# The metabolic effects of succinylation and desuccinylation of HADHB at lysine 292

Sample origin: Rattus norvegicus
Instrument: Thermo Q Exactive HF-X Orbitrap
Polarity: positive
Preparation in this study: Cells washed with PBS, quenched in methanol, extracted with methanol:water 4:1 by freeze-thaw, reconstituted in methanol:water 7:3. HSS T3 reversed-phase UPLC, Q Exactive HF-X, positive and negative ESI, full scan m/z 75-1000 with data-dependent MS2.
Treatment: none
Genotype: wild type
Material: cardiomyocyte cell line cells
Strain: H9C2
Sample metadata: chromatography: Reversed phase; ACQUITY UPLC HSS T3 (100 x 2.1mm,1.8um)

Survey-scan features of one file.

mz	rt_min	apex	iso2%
215.1267	4.59	8.6e5	-
221.1747	4.59	8.0e5	-
251.1644	4.60	2.1e6	-
243.1571	4.60	1.4e6	-
267.1226	4.60	1.1e6	-
714.6395	4.60	9.8e5	-
95.0498	4.62	2.3e6	-
323.1067	4.62	2.2e6	-
295.1109	4.62	2.1e6	-
233.1158	4.62	1.8e6	-
289.1216	4.62	7.9e5	-
254.1217	4.63	1.6e6	-
556.2310	4.63	1.3e6	-
228.1589	4.63	9.0e5	-
621.1909	4.64	1.1e6	-
386.2174	4.64	8.6e5	-
318.3008	4.65	2.1e6	-
209.1174	4.65	1.1e6	-
284.9714	4.65	8.0e5	-
321.0938	4.67	3.0e6	-
173.0855	4.67	2.2e6	-
272.2594	4.67	1.3e6	-
295.1516	4.67	1.0e6	-
578.2395	4.67	1.0e6	-
318.1739	4.68	3.7e6	-
367.2384	4.68	1.6e6	-
94.5463	4.68	1.4e6	-
714.5574	4.68	1.0e6	-
310.1136	4.68	9.1e5	-
933.4113	4.69	2.0e6	-
326.1402	4.69	9.8e5	-
309.1669	4.69	8.5e5	-
114.0377	4.70	8.7e6	-
357.0868	4.70	7.8e6	-
307.1113	4.70	4.8e6	-
352.1334	4.70	4.7e6	-
189.0689	4.70	1.8e6	-
650.9734	4.70	1.7e6	-
236.0429	4.70	1.7e6	-
248.5698	4.70	1.0e6	-
228.0568	4.70	1.0e6	-
404.3635	4.70	7.6e5	-
882.4903	4.72	2.1e6	-
253.1429	4.72	1.1e6	-
142.0325	4.72	7.5e5	-
232.1008	4.73	2.1e6	-
793.3404	4.73	1.1e6	-
159.1169	4.73	1.0e6	-
269.1747	4.73	9.5e5	-
251.0002	4.73	8.5e5	-
177.1270	4.74	2.6e6	-
281.1375	4.74	2.2e6	-
590.3088	4.74	1.7e6	-
83.0665	4.74	9.6e5	-
163.0752	4.75	9.2e5	-
355.0776	4.76	2.1e6	-
462.2276	4.76	1.6e6	-
356.1901	4.76	1.3e6	-
659.6715	4.76	1.2e6	-
621.4425	4.76	1.1e6	-
145.0648	4.76	9.9e5	-
323.1055	4.78	4.5e6	-
169.0857	4.78	1.7e6	-
242.1749	4.78	1.4e6	-
320.2063	4.78	9.5e5	-
115.0948	4.78	9.1e5	-
286.0928	4.79	2.1e6	-
291.2410	4.80	1.7e6	-
133.1013	4.80	1.4e6	-
591.9803	4.80	1.1e6	-
180.0446	4.80	1.1e6	-
149.1324	4.80	9.7e5	-
324.1956	4.80	7.5e5	-
230.1751	4.81	1.0e7	-
212.1646	4.81	6.4e6	-
312.1232	4.81	2.8e6	-
252.1563	4.81	1.7e6	-
184.1695	4.81	1.6e6	-
261.1272	4.81	1.6e6	-
83.0666	4.81	1.2e6	-
325.2001	4.81	8.3e5	-
165.0912	4.81	7.7e5	-
610.1857	4.83	1.7e6	-
157.1223	4.83	1.3e6	-
120.9663	4.83	1.1e6	-
101.0714	4.83	7.5e5	-
95.0496	4.84	2.6e6	-
714.6386	4.84	1.5e6	-
287.0483	4.84	9.0e5	-
389.1136	4.85	2.3e6	-
616.2349	4.85	1.3e6	-
140.0109	4.87	9.9e6	-
137.1323	4.87	2.4e6	-
113.0964	4.87	1.2e6	-
84.0642	4.88	7.9e6	-
139.0177	4.88	5.9e6	-
197.1535	4.88	1.6e6	-
244.1901	4.88	1.3e6	-
83.0548	4.88	9.9e5	-
209.2012	4.88	9.3e5	-
